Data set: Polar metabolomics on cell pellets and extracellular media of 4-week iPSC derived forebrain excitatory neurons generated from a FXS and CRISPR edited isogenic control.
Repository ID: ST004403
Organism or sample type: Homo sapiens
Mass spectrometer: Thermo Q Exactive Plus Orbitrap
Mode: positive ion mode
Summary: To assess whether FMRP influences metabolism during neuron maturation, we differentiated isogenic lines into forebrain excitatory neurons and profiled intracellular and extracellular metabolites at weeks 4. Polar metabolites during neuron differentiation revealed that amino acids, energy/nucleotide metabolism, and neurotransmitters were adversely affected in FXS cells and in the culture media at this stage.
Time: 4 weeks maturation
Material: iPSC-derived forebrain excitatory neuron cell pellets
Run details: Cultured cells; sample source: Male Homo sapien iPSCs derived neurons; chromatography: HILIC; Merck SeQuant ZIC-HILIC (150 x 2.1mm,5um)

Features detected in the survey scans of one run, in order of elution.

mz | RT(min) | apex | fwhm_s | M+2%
220.206 | 15.13 | 3.4e4 | 9 | -
226.180 | 15.16 | 4.4e4 | 30 | -
183.113 | 15.18 | 4.9e4 | 17 | -
122.060 | 15.18 | 4.2e4 | 30 | -
209.139 | 15.18 | 4.2e4 | 52 | -
115.076 | 15.18 | 4.1e4 | 20 | -
375.937 | 15.21 | 7.4e4 | 139 | -
164.107 | 15.21 | 4.7e4 | 94 | -
101.035 | 15.21 | 4.6e4 | 13 | -
139.098 | 15.21 | 4.5e4 | 23 | -
453.343 | 15.21 | 4.5e4 | 30 | -
185.129 | 15.21 | 3.9e4 | 13 | -
172.146 | 15.21 | 3.6e4 | 13 | -
180.045 | 15.23 | 1.4e5 | 229 | -
78.956 | 15.23 | 5.8e4 | 226 | -
193.109 | 15.23 | 4.8e4 | 36 | -
197.092 | 15.23 | 4.0e4 | 51 | -
173.092 | 15.23 | 3.8e4 | 13 | -
113.104 | 15.23 | 3.2e4 | 29 | -
139.018 | 15.25 | 7.4e5 | 157 | -
280.984 | 15.25 | 9.1e4 | 107 | -
163.033 | 15.25 | 7.9e4 | 173 | -
232.170 | 15.25 | 4.0e4 | 64 | -
143.118 | 15.25 | 3.7e4 | 25 | -
185.165 | 15.25 | 3.6e4 | 20 | -
145.934 | 15.28 | 6.4e4 | 120 | -
198.001 | 15.28 | 5.7e4 | 139 | -
313.176 | 15.28 | 3.8e4 | 16 | -
114.105 | 15.28 | 3.8e4 | 38 | -
209.190 | 15.28 | 3.4e4 | 16 | -
187.108 | 15.30 | 5.5e4 | 212 | -
192.102 | 15.30 | 4.0e4 | 12 | -
140.021 | 15.33 | 4.9e4 | 48 | -
171.138 | 15.33 | 4.1e4 | 16 | -
99.100 | 15.33 | 3.2e4 | 32 | -
197.017 | 15.35 | 8.8e4 | 160 | -
133.086 | 15.35 | 4.8e4 | 83 | -
378.901 | 15.35 | 4.1e4 | 13 | -
221.024 | 15.35 | 4.0e4 | 36 | -
212.128 | 15.35 | 3.9e4 | 16 | -
286.311 | 15.35 | 3.8e4 | 10 | -
135.067 | 15.35 | 3.7e4 | 16 | -
173.117 | 15.37 | 4.8e4 | 12 | -
196.126 | 15.37 | 4.2e4 | 51 | -
180.138 | 15.37 | 3.5e4 | 43 | -
122.007 | 15.40 | 2.2e5 | 186 | -
183.102 | 15.40 | 5.2e4 | 102 | -
200.165 | 15.40 | 4.1e4 | 19 | -
240.143 | 15.40 | 3.7e4 | 17 | -
199.170 | 15.40 | 3.4e4 | 12 | -
182.118 | 15.42 | 5.1e4 | 29 | -
160.902 | 15.42 | 4.5e4 | 41 | -
383.218 | 15.42 | 4.3e4 | 17 | -
429.279 | 15.42 | 3.7e4 | 10 | -
601.287 | 15.42 | 3.1e4 | 12 | -
183.113 | 15.42 | 3.1e4 | 19 | -
256.984 | 15.45 | 4.7e4 | 51 | -
326.280 | 15.45 | 3.5e4 | 10 | -
106.053 | 15.45 | 3.3e4 | 10 | -
157.080 | 15.45 | 3.2e4 | 7 | -
452.881 | 15.47 | 5.8e4 | 119 | -
273.960 | 15.47 | 4.8e4 | 48 | -
216.123 | 15.47 | 4.2e4 | 32 | -
159.077 | 15.47 | 3.1e4 | 12 | -
121.076 | 15.50 | 4.4e4 | 23 | -
237.196 | 15.50 | 4.3e4 | 62 | -
213.149 | 15.50 | 4.3e4 | 36 | -
310.216 | 15.50 | 4.2e4 | 9 | -
274.994 | 15.52 | 6.1e4 | 65 | -
202.918 | 15.52 | 5.3e4 | 173 | -
186.124 | 15.52 | 4.9e4 | 23 | -
132.121 | 15.52 | 4.3e4 | 16 | -
216.160 | 15.52 | 4.1e4 | 12 | -
200.201 | 15.52 | 4.0e4 | 64 | -
205.004 | 15.52 | 3.8e4 | 12 | -
297.243 | 15.54 | 4.4e4 | 42 | -
149.096 | 15.54 | 4.1e4 | 17 | -
87.100 | 15.54 | 3.4e4 | 10 | -
454.870 | 15.57 | 6.1e4 | 68 | -
133.101 | 15.57 | 4.3e4 | 74 | -
136.112 | 15.57 | 4.3e4 | 70 | -
392.287 | 15.57 | 4.1e4 | 51 | -
198.149 | 15.57 | 3.8e4 | 30 | -
127.062 | 15.57 | 3.5e4 | 10 | -
122.970 | 15.57 | 3.5e4 | 17 | -
200.237 | 15.57 | 3.1e4 | 17 | -
121.101 | 15.59 | 4.1e4 | 23 | -
124.004 | 15.59 | 3.9e4 | 19 | -
170.081 | 15.59 | 3.9e4 | 25 | -
438.841 | 15.59 | 3.8e4 | 29 | -
204.124 | 15.59 | 3.0e4 | 9 | -
221.017 | 15.62 | 6.9e4 | 175 | -
71.069 | 15.62 | 4.5e4 | 48 | -
85.085 | 15.62 | 3.5e4 | 29 | -
142.142 | 15.62 | 3.4e4 | 10 | -
211.169 | 15.66 | 3.2e4 | 17 | -
143.118 | 15.69 | 5.1e4 | 16 | -
194.154 | 15.69 | 4.6e4 | 74 | -
232.170 | 15.69 | 4.1e4 | 13 | -
173.092 | 15.69 | 3.8e4 | 17 | -
